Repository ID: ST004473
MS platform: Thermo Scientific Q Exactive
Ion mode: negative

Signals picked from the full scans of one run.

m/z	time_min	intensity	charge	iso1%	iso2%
163.076	2.62	1.4e6	-	-	-
333.229	2.62	1.4e6	-	-	-
295.155	2.62	9.2e5	-	-	-
529.266	2.62	8.4e5	-	-	-
432.233	2.62	7.5e5	-	-	-
388.207	2.62	6.4e5	-	-	-
545.297	2.62	6.2e5	-	-	-
427.162	2.62	6.1e5	-	-	-
543.281	2.62	5.7e5	-	-	-
388.243	2.62	5.6e5	-	-	-
402.186	2.62	5.3e5	-	-	-
227.056	2.62	5.0e5	-	-	-
229.181	2.62	1.7e6	-	-	-
363.167	2.62	1.4e6	-	-	-
371.135	2.62	1.2e6	-	-	-
401.255	2.62	1.1e6	-	-	-
417.600	2.62	9.3e5	-	-	-
173.118	2.62	5.5e5	-	-	-
443.193	2.63	1.4e6	-	-	-
491.251	2.63	1.2e6	-	-	-
174.049	2.63	8.0e5	-	-	-
209.082	2.63	7.0e5	-	-	-
344.144	2.63	5.0e5	-	-	-
529.302	2.63	4.4e5	-	-	-
153.092	2.64	1.7e6	-	-	-
445.199	2.64	1.5e6	1	34	-
73.029	2.64	9.8e5	-	-	-
389.590	2.64	8.7e5	-	-	-
137.097	2.64	7.5e5	-	-	-
298.138	2.64	6.2e5	-	-	-
87.045	2.64	5.5e5	-	-	-
311.150	2.64	1.7e6	-	-	-
302.133	2.64	1.6e6	-	-	-
125.061	2.64	1.5e6	-	-	-
473.275	2.64	1.3e6	-	-	-
123.045	2.64	1.2e6	-	-	-
135.045	2.64	9.9e5	-	-	-
435.224	2.64	9.9e5	-	-	-
373.046	2.64	8.9e5	-	-	-
488.246	2.65	1.2e6	-	-	-
235.098	2.65	7.8e5	-	-	-
347.135	2.65	7.8e5	-	-	-
237.077	2.65	7.2e5	-	-	-
215.056	2.65	1.3e6	-	-	-
281.103	2.65	1.3e6	-	-	-
149.061	2.65	1.0e6	-	-	-
359.245	2.65	9.8e5	-	-	-
209.118	2.65	8.1e5	-	-	-
346.196	2.65	7.5e5	-	-	-
111.045	2.66	1.4e6	-	-	-
489.270	2.66	9.4e5	-	-	-
131.071	2.66	9.2e5	-	-	-
179.108	2.66	4.4e5	-	-	-
228.132	2.66	5.6e5	-	-	-
290.133	2.66	5.4e5	-	-	-
475.292	2.66	4.4e5	-	-	-
337.130	2.66	4.1e5	-	-	-
314.133	2.67	1.5e6	-	-	-
195.066	2.67	1.1e6	-	-	-
478.226	2.67	7.2e5	-	-	-
271.626	2.67	6.1e5	-	-	-
386.191	2.67	5.1e5	-	-	-
476.259	2.67	4.2e5	-	-	-
183.066	2.67	1.7e6	-	-	-
129.092	2.67	1.6e6	-	-	-
389.220	2.67	1.6e6	-	-	-
491.359	2.67	1.3e6	-	-	-
185.046	2.67	1.2e6	-	-	-
151.076	2.67	1.2e6	-	-	-
461.276	2.67	9.5e5	-	-	-
333.192	2.67	9.5e5	-	-	-
203.056	2.67	8.2e5	-	-	-
181.087	2.67	7.3e5	-	-	-
109.066	2.67	7.0e5	-	-	-
287.223	2.67	6.8e5	-	-	-
395.244	2.67	6.1e5	-	-	-
389.585	2.67	5.8e5	-	-	-
145.014	2.67	5.7e5	-	-	-
143.035	2.67	5.5e5	-	-	-
237.113	2.67	5.5e5	-	-	-
228.096	2.67	5.3e5	-	-	-
459.189	2.67	5.1e5	-	-	-
375.203	2.68	1.5e6	-	-	-
347.208	2.68	1.5e6	-	-	-
158.061	2.68	1.4e6	-	-	-
199.061	2.68	1.4e6	-	-	-
445.209	2.68	1.4e6	-	-	-
447.224	2.68	1.4e6	-	-	-
187.061	2.68	1.4e6	-	-	-
418.217	2.68	1.3e6	-	-	-
331.213	2.68	1.1e6	-	-	-
419.194	2.68	1.0e6	-	-	-
391.162	2.68	1.0e6	-	-	-
389.147	2.68	9.5e5	-	-	-
477.271	2.68	8.9e5	-	-	-
141.056	2.68	8.0e5	-	-	-
503.251	2.68	7.9e5	-	-	-
345.119	2.68	7.8e5	-	-	-
123.082	2.68	7.6e5	-	-	-
314.242	2.68	6.9e5	-	-	-
111.082	2.68	6.6e5	-	-	-
461.751	2.68	5.9e5	-	-	-
473.203	2.68	5.5e5	-	-	-
531.318	2.68	5.5e5	-	-	-
138.020	2.68	5.0e5	-	-	-
142.917	2.68	4.7e5	-	-	-
479.374	2.69	1.4e6	-	-	-
153.056	2.69	1.2e6	-	-	-
197.118	2.69	8.8e5	-	-	-
361.224	2.69	8.6e5	-	-	-
241.039	2.69	6.8e5	-	-	-
97.030	2.69	6.7e5	-	-	-
113.024	2.69	6.3e5	-	-	-
85.029	2.69	5.8e5	-	-	-
401.146	2.69	5.5e5	-	-	-
311.223	2.69	5.2e5	-	-	-
274.101	2.69	4.9e5	-	-	-
360.211	2.69	4.8e5	-	-	-
405.286	2.69	4.7e5	-	-	-
513.234	2.69	4.2e5	-	-	-
125.097	2.69	9.7e5	-	-	-
369.265	2.69	7.4e5	-	-	-
333.207	2.69	6.9e5	-	-	-
411.204	2.69	6.4e5	-	-	-
231.124	2.69	5.8e5	-	-	-
378.141	2.69	5.6e5	-	-	-
140.919	2.69	4.9e5	-	-	-
173.118	2.69	4.7e5	-	-	-
203.093	2.70	1.6e6	-	-	-
167.071	2.70	1.3e6	-	-	-
141.092	2.70	1.1e6	-	-	-
417.251	2.70	1.1e6	-	-	-
95.050	2.70	7.0e5	-	-	-
223.098	2.70	6.8e5	-	-	-
272.159	2.70	5.4e5	-	-	-
330.128	2.70	4.5e5	-	-	-
245.140	2.70	1.2e6	-	-	-
139.076	2.71	1.6e6	-	-	-
171.066	2.71	1.4e6	-	-	-
195.103	2.71	1.3e6	-	-	-
299.027	2.71	1.0e6	-	-	-
183.103	2.71	1.0e6	-	-	-
139.040	2.71	9.9e5	-	-	-
173.082	2.71	6.3e5	-	-	-
372.212	2.71	5.5e5	-	-	-
355.249	2.71	4.9e5	-	-	-
109.029	2.71	4.7e5	-	-	-
261.098	2.71	1.5e6	-	-	-
377.183	2.71	1.3e6	-	-	-
137.061	2.71	1.2e6	-	-	-
127.077	2.71	1.2e6	-	-	-
247.119	2.71	1.1e6	-	-	-
307.140	2.71	8.4e5	-	-	-
403.161	2.71	7.1e5	-	-	-
433.245	2.71	7.0e5	-	-	-
405.250	2.71	6.1e5	-	-	-
261.135	2.72	1.3e6	-	-	-
275.150	2.72	9.5e5	-	-	-
155.108	2.72	8.3e5	-	-	-
151.040	2.72	7.4e5	-	-	-
246.107	2.72	6.6e5	-	-	-
305.125	2.72	6.6e5	-	-	-
146.025	2.72	4.8e5	-	-	-
289.085	2.72	1.0e6	-	-	-
317.197	2.72	8.6e5	-	-	-
291.145	2.72	6.8e5	-	-	-
186.122	2.72	5.9e5	-	-	-
397.260	2.72	4.6e5	-	-	-
277.085	2.73	1.2e6	-	-	-
305.116	2.73	1.1e6	-	-	-
291.065	2.73	6.0e5	-	-	-
463.210	2.73	5.2e5	-	-	-
187.134	2.73	4.7e5	-	-	-
347.091	2.73	4.6e5	-	-	-
323.127	2.73	1.6e6	-	-	-
349.106	2.73	1.6e6	-	-	-
395.184	2.73	1.4e6	-	-	-
251.069	2.73	1.3e6	-	-	-
451.212	2.73	1.3e6	-	-	-
291.101	2.73	1.3e6	-	-	-
377.137	2.73	1.1e6	-	-	-
421.164	2.73	1.1e6	-	-	-
391.153	2.73	1.0e6	-	-	-
467.206	2.73	9.8e5	-	-	-
363.158	2.73	9.4e5	-	-	-
347.126	2.73	8.9e5	-	-	-
465.190	2.73	8.8e5	-	-	-
439.284	2.73	8.6e5	-	-	-
217.108	2.73	8.4e5	-	-	-
381.169	2.73	8.3e5	-	-	-
465.226	2.73	8.2e5	-	-	-
453.227	2.73	8.0e5	-	-	-
319.177	2.73	7.9e5	-	-	-
333.111	2.73	7.8e5	-	-	-
265.085	2.73	7.8e5	-	-	-
397.163	2.73	7.4e5	-	-	-
479.206	2.73	7.3e5	-	-	-
319.096	2.73	6.9e5	-	-	-
335.163	2.73	6.4e5	-	-	-
409.200	2.73	6.1e5	-	-	-
